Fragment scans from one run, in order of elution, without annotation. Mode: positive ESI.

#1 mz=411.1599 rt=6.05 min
```text
(127.1529,278)
(139.0736,320)
(203.1146,386)
(240.9055,355)
(253.8677,347)
(254.1541,282)
(259.0822,274)
(259.1526,228)
(260.1581,401)
(261.1693,999)
(301.8967,347)
(310.3163,347)
(321.8981,336)
(326.0328,409)
(331.2270,324)
(339.1634,270)
(349.3579,228)
(350.8835,436)
(391.8570,293)
(393.1537,235)
(395.1660,282)
(396.3873,289)
```

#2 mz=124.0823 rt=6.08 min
```text
(90.0201,999)
(101.0415,170)
```

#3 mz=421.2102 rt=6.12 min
```text
(104.0680,93)
(310.8997,52)
(341.2651,999)
(341.3044,46)
(342.2741,92)
(352.7808,45)
(365.1419,44)
(401.1559,58)
(402.1830,50)
(419.1844,123)
```

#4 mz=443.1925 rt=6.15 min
```text
(133.0856,402)
(195.1209,436)
(223.1438,551)
(224.0625,385)
(261.1675,408)
(269.0183,436)
(273.0078,459)
(276.1204,408)
(293.3585,459)
(367.1420,408)
(370.1371,419)
(401.1622,580)
(401.6630,442)
(406.3010,648)
(406.3260,453)
(419.1779,505)
(419.3793,396)
(421.1850,385)
(424.4922,408)
(437.1800,999)
(438.1598,379)
(440.1822,408)
```

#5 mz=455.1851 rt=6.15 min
```text
(83.0562,131)
(175.0251,102)
(225.1537,132)
(229.1218,161)
(248.9885,112)
(263.0736,127)
(277.3444,185)
(280.1892,144)
(282.1371,125)
(285.0968,129)
(331.2115,154)
(333.2361,110)
(355.1993,161)
(373.1920,165)
(375.2385,224)
(377.0810,136)
(377.8725,131)
(400.3662,127)
(436.2091,112)
(437.1919,999)
(438.1872,278)
(440.4357,122)
```

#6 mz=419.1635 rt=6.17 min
```text
(140.9097,464)
(227.1999,500)
(240.9952,482)
(252.1670,441)
(258.9977,464)
(264.9290,511)
(272.8872,617)
(277.0107,506)
(290.8984,476)
(320.2882,417)
(328.9045,441)
(329.1965,488)
(329.8277,435)
(333.0605,458)
(341.2627,999)
(365.1394,600)
(365.8976,541)
(395.9504,600)
(400.8440,476)
(402.1649,452)
(403.1186,476)
(403.1935,411)
```

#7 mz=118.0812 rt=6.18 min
```text
(118.0331,326)
(118.0857,999)
```

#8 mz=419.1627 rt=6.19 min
```text
(240.9825,220)
(275.8520,229)
(277.0029,226)
(283.1167,201)
(284.9413,251)
(289.1335,251)
(292.0361,261)
(295.3664,327)
(307.2365,220)
(308.1283,280)
(336.8577,242)
(339.8925,254)
(349.1620,207)
(366.9704,292)
(370.8947,330)
(379.6962,333)
(383.1898,261)
(390.8427,201)
(392.8688,399)
(401.1607,999)
(402.1662,311)
(408.8381,308)
```

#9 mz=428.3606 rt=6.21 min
```text
(309.2790,999)
(310.2812,176)
(311.2833,59)
(322.3126,43)
```

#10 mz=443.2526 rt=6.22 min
```text
(169.1923,110)
(195.1301,96)
(207.0630,127)
(211.9572,88)
(212.8934,101)
(267.1475,171)
(273.0845,93)
(280.9215,156)
(290.9065,126)
(316.8515,90)
(319.0432,81)
(346.0085,99)
(363.3132,999)
(364.3115,318)
(376.8218,84)
(383.1697,96)
(401.1718,130)
(406.1593,103)
(419.1811,222)
(425.1645,103)
(429.9947,117)
(441.3074,96)
```

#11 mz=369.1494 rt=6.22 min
```text
(99.0415,410)
(172.9356,381)
(190.9512,935)
(208.9613,326)
(228.1292,421)
(229.0933,391)
(231.0429,312)
(237.2198,282)
(253.1752,272)
(256.9395,242)
(287.9869,331)
(297.0676,208)
(298.0553,336)
(319.6639,351)
(331.2711,366)
(342.8723,331)
(346.2078,143)
(351.1513,999)
(366.8330,233)
(367.2201,732)
(367.2568,470)
(367.2803,376)
```

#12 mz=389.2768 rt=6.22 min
```text
(109.1006,274)
(117.0553,484)
(141.1259,215)
(164.1611,193)
(229.0744,279)
(237.2192,505)
(254.2503,167)
(255.2270,217)
(286.1851,186)
(333.8670,217)
(348.8980,167)
(355.0872,176)
(368.8799,212)
(369.1559,648)
(369.7213,184)
(369.8727,281)
(370.1624,205)
(370.8766,207)
(371.2850,999)
(372.1605,498)
(387.1316,222)
(387.1726,393)
```

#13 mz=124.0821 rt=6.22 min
```text
(106.9686,999)
```

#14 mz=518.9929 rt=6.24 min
```text
(152.9409,298)
(221.0465,513)
(229.9236,294)
(252.0829,377)
(254.0190,491)
(265.9348,355)
(329.9825,596)
(344.8204,368)
(395.9968,486)
(411.9378,294)
(454.9411,302)
(456.7669,355)
(491.9739,421)
(497.7200,434)
(498.4928,403)
(507.5094,999)
(507.9651,307)
(507.9988,758)
(509.9934,548)
(512.2805,298)
(517.3128,364)
(517.3648,771)
```

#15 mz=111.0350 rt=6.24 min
```text
(92.9394,522)
(93.0217,321)
(99.0129,999)
(102.0252,917)
```

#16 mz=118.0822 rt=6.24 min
```text
(89.9376,85)
(100.0259,99)
(106.9019,164)
(118.0833,999)
```

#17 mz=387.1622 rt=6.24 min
```text
(154.9280,401)
(178.9000,341)
(210.8872,237)
(257.1117,393)
(263.0785,225)
(271.0779,265)
(289.2048,265)
(290.9019,353)
(306.0428,393)
(314.8525,229)
(316.8453,269)
(322.8735,453)
(329.9701,261)
(331.2239,293)
(333.1433,441)
(334.1541,373)
(346.9277,289)
(367.1180,305)
(369.1642,999)
(371.1535,538)
(385.2341,369)
(385.3124,277)
```

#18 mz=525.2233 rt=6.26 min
```text
(163.0705,247)
(189.1068,226)
(224.1407,267)
(224.8641,199)
(225.1476,234)
(241.1477,243)
(243.1654,206)
(259.1571,199)
(261.1756,269)
(265.8491,245)
(287.1946,467)
(289.1834,197)
(313.2110,232)
(331.2130,760)
(348.7845,208)
(375.2348,381)
(401.2658,342)
(419.2679,252)
(420.2679,195)
(445.2757,999)
(447.2888,269)
(482.1768,204)
```

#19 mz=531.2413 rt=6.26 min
```text
(172.9409,221)
(248.9376,305)
(312.8681,302)
(315.1935,259)
(368.8706,263)
(382.8302,272)
(386.4771,243)
(395.1420,344)
(411.3086,425)
(412.3075,243)
(418.7344,269)
(427.3043,389)
(470.8783,269)
(494.3046,344)
(498.5017,600)
(498.9875,298)
(499.2672,431)
(507.4961,999)
(507.9948,441)
(512.9678,266)
(520.5048,431)
(529.2151,266)
```

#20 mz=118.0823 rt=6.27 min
```text
(97.5345,112)
(118.0849,999)
```

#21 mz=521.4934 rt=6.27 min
```text
(95.0085,424)
(114.0896,483)
(191.0043,497)
(207.0524,474)
(211.2005,391)
(243.1639,506)
(269.1822,447)
(287.1938,750)
(320.9106,373)
(375.2405,778)
(395.4883,612)
(425.1751,516)
(429.8502,410)
(469.1789,387)
(471.5135,479)
(479.1967,424)
(498.9916,493)
(507.4994,999)
(509.4808,400)
(511.0264,691)
(518.3210,396)
(518.9960,497)
```

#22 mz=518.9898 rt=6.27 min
```text
(89.0631,215)
(256.8621,143)
(300.8932,172)
(303.1693,153)
(320.9160,170)
(323.7180,203)
(356.8320,172)
(370.3267,229)
(381.2254,163)
(388.8401,135)
(421.1419,188)
(428.2218,170)
(436.8688,147)
(454.2940,153)
(487.6647,183)
(498.4931,999)
(503.0031,155)
(507.5136,280)
(507.9965,402)
(508.5032,153)
(516.4980,300)
(517.3716,505)
```

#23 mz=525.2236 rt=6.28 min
```text
(171.1045,278)
(189.0442,385)
(207.0564,396)
(225.1527,433)
(227.2097,284)
(233.0615,273)
(243.1611,497)
(251.9886,264)
(295.1078,293)
(314.2373,405)
(341.9171,278)
(342.8904,232)
(345.8054,253)
(375.1425,230)
(416.8719,235)
(419.2682,569)
(420.2694,327)
(445.2748,999)
(445.3068,631)
(446.2763,350)
(464.2908,290)
(508.0042,356)
```

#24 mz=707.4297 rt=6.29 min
```text
(133.0947,598)
(135.0919,571)
(166.0907,673)
(213.1046,652)
(347.1349,680)
(356.2562,639)
(359.1645,557)
(383.7697,517)
(389.2611,517)
(415.1029,999)
(451.7566,591)
(481.7933,761)
(483.7337,557)
(507.3015,707)
(535.8183,775)
(561.9514,965)
(588.0791,523)
(603.6019,727)
(607.6611,537)
(686.4070,557)
(689.4227,578)
(705.9091,618)
```

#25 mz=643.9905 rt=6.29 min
```text
(111.0796,639)
(133.0856,999)
(135.1164,705)
(184.1042,727)
(260.1645,588)
(296.8964,918)
(325.2333,588)
(396.7930,639)
(415.2080,617)
(439.2013,676)
(448.3313,764)
(456.1410,926)
(462.5339,632)
(470.9876,617)
(490.8347,830)
(525.2272,617)
(527.8155,742)
(584.8054,683)
(628.3791,558)
(631.8626,779)
(641.0776,999)
(641.3486,566)
```

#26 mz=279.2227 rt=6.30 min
```text
(95.0777,265)
(99.0821,356)
(105.0700,383)
(121.0654,383)
(121.0990,297)
(135.0747,433)
(153.0948,415)
(161.1317,383)
(171.0327,315)
(181.1228,584)
(194.9129,347)
(195.1344,707)
(205.1938,347)
(219.2079,999)
(220.2165,502)
(222.0320,379)
(236.8690,452)
(243.1366,251)
(243.2147,420)
(252.9397,593)
(261.2216,825)
(266.9499,306)
```

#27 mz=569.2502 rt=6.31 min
```text
(123.0386,171)
(159.1052,183)
(193.0338,185)
(207.0597,207)
(225.1760,137)
(227.1996,225)
(228.2045,156)
(233.0702,806)
(243.1615,213)
(331.2126,338)
(333.8296,163)
(401.2611,197)
(417.1623,178)
(432.2147,173)
(469.2238,188)
(489.3154,999)
(490.3132,214)
(491.3105,144)
(551.9700,139)
(562.8610,250)
(567.1953,156)
(567.2314,202)
```

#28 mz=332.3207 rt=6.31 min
```text
(92.0759,156)
(143.9549,156)
(149.0572,538)
(167.1963,156)
(240.2610,782)
(295.1956,765)
(301.8939,999)
(315.2078,452)
(327.3006,104)
```

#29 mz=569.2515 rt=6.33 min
```text
(101.0679,224)
(135.1119,286)
(209.0500,240)
(227.2094,243)
(233.0648,246)
(248.1333,224)
(287.1885,437)
(350.8547,197)
(355.1950,194)
(357.2250,308)
(368.8807,240)
(387.0773,338)
(394.0771,243)
(416.6740,286)
(428.8503,203)
(429.8570,238)
(435.0987,203)
(445.2876,240)
(478.2559,200)
(489.3100,999)
(489.8102,205)
(511.8238,373)
```

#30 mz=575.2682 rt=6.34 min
```text
(102.0302,455)
(124.0770,626)
(132.0632,601)
(133.0861,436)
(227.1995,677)
(235.0897,500)
(257.2003,506)
(261.0380,481)
(263.2034,430)
(299.2115,462)
(304.1208,714)
(327.2000,455)
(335.8220,537)
(427.9906,999)
(439.1852,506)
(454.2318,531)
(455.3305,626)
(459.8057,670)
(495.3875,436)
(543.9730,556)
(566.6183,481)
(573.3951,500)
```

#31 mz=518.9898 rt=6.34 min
```text
(151.1387,365)
(239.1219,354)
(279.1679,380)
(311.2812,306)
(312.9641,336)
(339.9715,503)
(340.6772,306)
(344.1501,418)
(344.7330,347)
(386.1880,324)
(433.4886,377)
(433.9373,365)
(440.4792,365)
(451.5020,306)
(493.7712,436)
(498.4963,899)
(498.5956,306)
(507.4948,611)
(508.0030,455)
(516.4971,313)
(517.3070,626)
(517.3671,999)
```

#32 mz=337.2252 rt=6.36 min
```text
(141.0929,999)
(279.2234,814)
(283.0812,783)
(295.1646,799)
(314.8906,276)
```

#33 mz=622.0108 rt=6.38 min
```text
(133.0835,201)
(141.0854,165)
(195.0542,160)
(247.9387,202)
(248.9198,162)
(265.1601,209)
(289.1429,174)
(289.9452,160)
(329.9503,195)
(331.9543,287)
(431.8398,204)
(446.8395,165)
(465.2826,158)
(477.9890,531)
(499.3513,236)
(539.9985,756)
(541.0208,170)
(558.0317,167)
(584.7484,154)
(619.3051,999)
(620.3136,394)
(620.4031,275)
```

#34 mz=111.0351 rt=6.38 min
```text
(79.0147,509)
(88.0179,263)
(92.9323,881)
(99.0137,999)
```

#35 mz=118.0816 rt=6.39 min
```text
(81.9753,31)
(118.0845,999)
```

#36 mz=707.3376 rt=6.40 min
```text
(89.0775,422)
(311.1496,389)
(329.0358,339)
(337.9539,289)
(358.1420,429)
(419.2554,324)
(441.6745,274)
(473.9763,292)
(488.2580,364)
(488.9007,321)
(503.9894,270)
(509.7926,350)
(529.7908,324)
(587.4072,999)
(588.4447,332)
(599.4592,400)
(606.4103,299)
(607.4265,487)
(623.0288,350)
(641.5926,328)
(664.7474,292)
(682.0776,270)
```

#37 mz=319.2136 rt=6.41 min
```text
(122.1022,480)
(151.0990,602)
(189.0057,624)
(206.2068,403)
(217.8913,773)
(241.9423,563)
(260.9057,408)
(266.9514,204)
(290.9655,999)
(295.2555,110)
(298.7024,491)
(301.8918,773)
```

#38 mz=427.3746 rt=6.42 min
```text
(309.2791,69)
(324.3260,999)
(325.3315,143)
(326.3336,49)
```

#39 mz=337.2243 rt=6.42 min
```text
(217.0780,999)
(249.0125,520)
(277.2174,384)
(318.1532,319)
```

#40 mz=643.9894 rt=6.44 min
```text
(89.0614,212)
(117.0897,230)
(177.1055,197)
(190.0940,240)
(227.2020,999)
(233.0724,245)
(241.1634,268)
(256.1457,281)
(269.0725,322)
(345.2910,192)
(389.8491,192)
(399.1817,253)
(409.1926,210)
(429.3164,186)
(432.1945,215)
(538.7908,215)
(539.4231,217)
(597.4384,199)
(625.4455,248)
(627.7411,393)
(640.4433,197)
(641.4186,233)
```

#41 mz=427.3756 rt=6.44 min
```text
(324.3252,999)
(325.3297,200)
```

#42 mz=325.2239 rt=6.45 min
```text
(153.1283,915)
(249.2567,749)
(256.8784,999)
(277.9721,791)
(289.0436,624)
(289.1534,354)
(305.0682,968)
(308.9033,729)
(320.8458,541)
(323.2579,718)
```

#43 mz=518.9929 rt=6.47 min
```text
(133.0815,311)
(207.0961,318)
(213.2197,249)
(242.1587,261)
(257.1944,249)
(294.2004,330)
(333.1501,252)
(348.9884,258)
(392.0040,339)
(410.2072,249)
(423.0176,277)
(433.9317,255)
(437.2498,364)
(480.4865,299)
(498.4984,377)
(499.1846,261)
(507.4901,999)
(507.9954,554)
(508.1573,302)
(510.6691,268)
(517.3723,246)
(518.9974,265)
```

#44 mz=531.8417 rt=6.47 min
```text
(127.0693,361)
(137.1611,394)
(169.1921,634)
(177.1116,912)
(214.2207,381)
(239.1591,390)
(265.1615,336)
(283.1750,415)
(316.2216,568)
(401.2409,332)
(413.2984,332)
(448.0205,299)
(479.2121,315)
(497.8136,423)
(498.4917,804)
(507.5008,999)
(511.0283,365)
(511.8303,381)
(523.3608,614)
(523.8381,626)
(529.8109,344)
(531.8495,307)
```

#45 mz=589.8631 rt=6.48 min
```text
(89.0587,74)
(126.0965,100)
(163.1440,93)
(203.0944,90)
(223.1215,73)
(227.1991,999)
(228.1967,84)
(229.2039,122)
(271.2220,79)
(285.8619,75)
(321.2156,76)
(333.1896,100)
(335.8609,84)
(353.0148,88)
(365.6778,75)
(377.1724,98)
(377.2075,110)
(437.2300,75)
(466.3576,75)
(542.3135,93)
(587.4050,79)
(587.4309,107)
```

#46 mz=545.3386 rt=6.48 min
```text
(89.0565,401)
(175.0911,672)
(227.2035,999)
(257.2464,342)
(293.1668,382)
(305.8342,386)
(308.9160,345)
(316.8578,438)
(321.0132,330)
(338.7432,327)
(359.8661,293)
(369.9033,457)
(372.8795,375)
(391.1366,338)
(402.2771,334)
(419.8593,416)
(427.7365,312)
(436.7823,357)
(464.8727,357)
(499.0128,420)
(500.2871,371)
(506.9767,338)
```

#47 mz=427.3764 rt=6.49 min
```text
(265.3281,43)
(324.3249,999)
(325.3293,245)
(326.3334,40)
```

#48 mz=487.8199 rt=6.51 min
```text
(126.0817,801)
(152.9849,531)
(166.0912,928)
(177.1113,745)
(189.1272,634)
(191.0319,484)
(197.1191,698)
(207.0492,896)
(215.0215,603)
(235.0125,531)
(239.1346,531)
(257.2421,610)
(261.1023,476)
(294.3642,539)
(327.2100,999)
(333.1893,515)
(342.2203,468)
(389.2624,452)
(396.2208,658)
(436.9754,944)
(459.8169,729)
(479.8138,698)
```

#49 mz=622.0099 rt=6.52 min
```text
(184.0749,105)
(230.9228,131)
(237.0769,94)
(245.9429,150)
(254.9260,133)
(269.9938,118)
(283.1612,108)
(289.9436,96)
(290.9185,94)
(386.2463,111)
(413.9839,222)
(415.9800,150)
(418.8793,98)
(434.7372,150)
(451.2071,96)
(475.9934,210)
(540.0084,408)
(540.0633,96)
(542.8174,98)
(558.0019,104)
(619.4343,999)
(620.4357,357)
```

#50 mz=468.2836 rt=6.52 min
```text
(85.0994,522)
(89.0578,477)
(137.1268,556)
(163.0862,341)
(165.0700,579)
(170.1970,346)
(177.1146,517)
(294.2163,567)
(302.1857,431)
(320.1764,584)
(334.1891,341)
(338.1545,596)
(373.2228,471)
(390.8964,488)
(391.2856,380)
(410.8701,380)
(427.1012,420)
(430.2570,630)
(450.7544,738)
(462.2454,380)
(465.2833,999)
(466.4321,448)
```

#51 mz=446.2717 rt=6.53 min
```text
(83.0854,514)
(89.0596,701)
(109.1010,497)
(111.0788,450)
(117.0863,421)
(133.0751,491)
(175.1422,538)
(185.1046,485)
(207.0565,432)
(254.8721,421)
(255.2289,503)
(265.1627,508)
(284.1633,526)
(319.2805,485)
(327.1938,432)
(331.1716,713)
(394.8545,538)
(405.2384,444)
(421.4598,573)
(435.3092,596)
(443.3401,999)
(443.7743,848)
```

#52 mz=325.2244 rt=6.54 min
```text
(95.0101,999)
(250.8754,442)
(253.2151,374)
(264.1950,414)
(265.2666,299)
(278.9125,394)
(283.1574,768)
(289.1494,530)
(301.1671,591)
(305.9980,190)
(310.3379,109)
```

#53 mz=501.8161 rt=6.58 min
```text
(93.0686,174)
(133.0999,165)
(193.1953,130)
(222.9881,140)
(225.1822,140)
(227.2002,999)
(228.2024,238)
(229.2069,197)
(238.0900,144)
(315.8450,149)
(340.1378,115)
(357.2306,130)
(364.8425,190)
(387.2611,133)
(420.8394,179)
(436.3356,158)
(457.2767,137)
(467.3085,115)
(492.1429,117)
(499.3766,131)
(499.4996,172)
(500.1593,133)
```

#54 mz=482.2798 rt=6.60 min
```text
(173.0980,229)
(198.0180,232)
(199.0597,254)
(217.1257,264)
(227.1981,999)
(228.2078,245)
(278.9510,315)
(295.1914,210)
(309.1965,197)
(317.2184,318)
(376.3177,270)
(407.1018,242)
(452.0005,213)
(456.1961,293)
(463.3419,223)
(464.8859,235)
(465.3851,468)
(466.3722,219)
(466.3986,175)
(473.9260,366)
(475.1866,178)
(479.7862,550)
```

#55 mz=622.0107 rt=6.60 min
```text
(133.0910,64)
(186.0903,83)
(207.9525,76)
(254.9332,112)
(266.1295,75)
(289.9402,62)
(290.9284,65)
(309.9479,63)
(334.9314,74)
(353.9551,91)
(411.3286,70)
(411.9821,92)
(430.9178,68)
(448.3372,76)
(451.3237,66)
(467.9028,69)
(475.9956,90)
(476.3073,75)
(524.4116,69)
(540.0114,150)
(619.4365,999)
(620.4378,392)
```

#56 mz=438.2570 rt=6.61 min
```text
(86.1002,79)
(95.0875,78)
(103.0745,115)
(109.0976,67)
(133.0848,95)
(183.1737,187)
(184.1764,120)
(227.1978,999)
(228.2031,255)
(229.1966,61)
(232.0757,92)
(242.9113,66)
(303.1849,70)
(336.6875,90)
(363.8924,100)
(382.3641,86)
(385.1824,65)
(399.8058,89)
(413.2598,99)
(421.3581,147)
(430.2585,78)
(433.1871,193)
```

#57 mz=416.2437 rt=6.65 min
```text
(168.8467,425)
(213.0111,473)
(220.9917,646)
(227.1999,844)
(230.9984,622)
(257.1268,616)
(284.8866,491)
(313.2164,532)
(313.3861,473)
(333.2065,449)
(334.2555,521)
(347.8966,455)
(356.8881,437)
(356.9564,425)
(361.3628,449)
(368.8819,634)
(397.2408,443)
(399.1733,455)
(407.6989,521)
(413.7559,999)
(414.1758,586)
(414.2489,580)
```

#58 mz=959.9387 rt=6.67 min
```text
(329.9721,594)
(384.1722,551)
(407.1476,663)
(447.7982,612)
(499.2724,508)
(517.1123,577)
(605.7996,456)
(644.0003,672)
(644.3516,758)
(735.7125,999)
(769.3798,586)
(786.5327,586)
(797.2487,517)
(841.9396,508)
(853.0668,586)
(868.8889,500)
(882.0004,474)
(901.2956,439)
(934.8900,603)
(941.6283,594)
(952.9525,577)
(957.9980,491)
```

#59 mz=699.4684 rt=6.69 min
```text
(103.0749,145)
(119.0828,53)
(147.0992,149)
(227.1617,57)
(227.1999,999)
(228.2053,393)
(273.2423,46)
(364.2000,55)
(367.2326,57)
(367.2600,45)
(380.8549,48)
(393.3047,43)
(411.2606,44)
(421.8382,51)
(447.3380,136)
(463.2403,53)
(497.8114,52)
(511.8787,52)
(517.7072,44)
(547.3973,65)
(596.3160,68)
(696.4556,43)
```

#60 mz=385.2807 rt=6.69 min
```text
(153.0515,497)
(219.0788,480)
(245.0621,281)
(249.1663,177)
(263.0801,949)
(264.0778,403)
(278.1517,99)
(316.8568,210)
(317.0665,359)
(323.1316,453)
(329.1658,177)
(332.8809,353)
(367.1044,314)
(367.2111,287)
(383.1862,999)
(383.3254,546)
```

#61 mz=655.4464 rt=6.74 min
```text
(79.0543,274)
(103.0723,276)
(123.1175,230)
(133.0868,192)
(137.1273,192)
(177.1180,202)
(227.1987,946)
(310.2741,190)
(326.2322,190)
(332.2271,228)
(339.2464,999)
(353.8255,255)
(460.5122,271)
(494.7751,190)
(498.8230,223)
(537.7175,247)
(539.4820,199)
(583.6270,195)
(628.2998,195)
(647.1852,250)
(652.2556,221)
(653.4479,514)
```

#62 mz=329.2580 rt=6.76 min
```text
(97.0619,116)
(101.0594,55)
(107.0819,61)
(109.0996,88)
(121.0985,112)
(135.1136,401)
(137.1322,73)
(149.1321,82)
(153.1262,119)
(153.1596,61)
(163.1469,103)
(177.1630,89)
(203.0221,61)
(219.2088,929)
(220.2128,201)
(237.2215,999)
(237.2926,56)
(238.2246,199)
(238.2801,65)
(255.2364,174)
(274.8416,58)
(311.2557,410)
```

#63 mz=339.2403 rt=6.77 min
```text
(152.1487,491)
(215.0715,496)
(219.2093,652)
(230.0286,155)
(255.0724,114)
(273.1171,442)
(305.0364,395)
(319.1834,455)
(321.1881,442)
(327.0119,401)
(337.0992,999)
(337.2340,765)
```

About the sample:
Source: Homo sapiens
Mass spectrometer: maXis
Sample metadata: extract: ethanol-water 1:1; material: facial skin swab; clinical group: healthy; method: C18 reverse phase, ESI positive, maXis
Study: Shiseido skin samples
Accession: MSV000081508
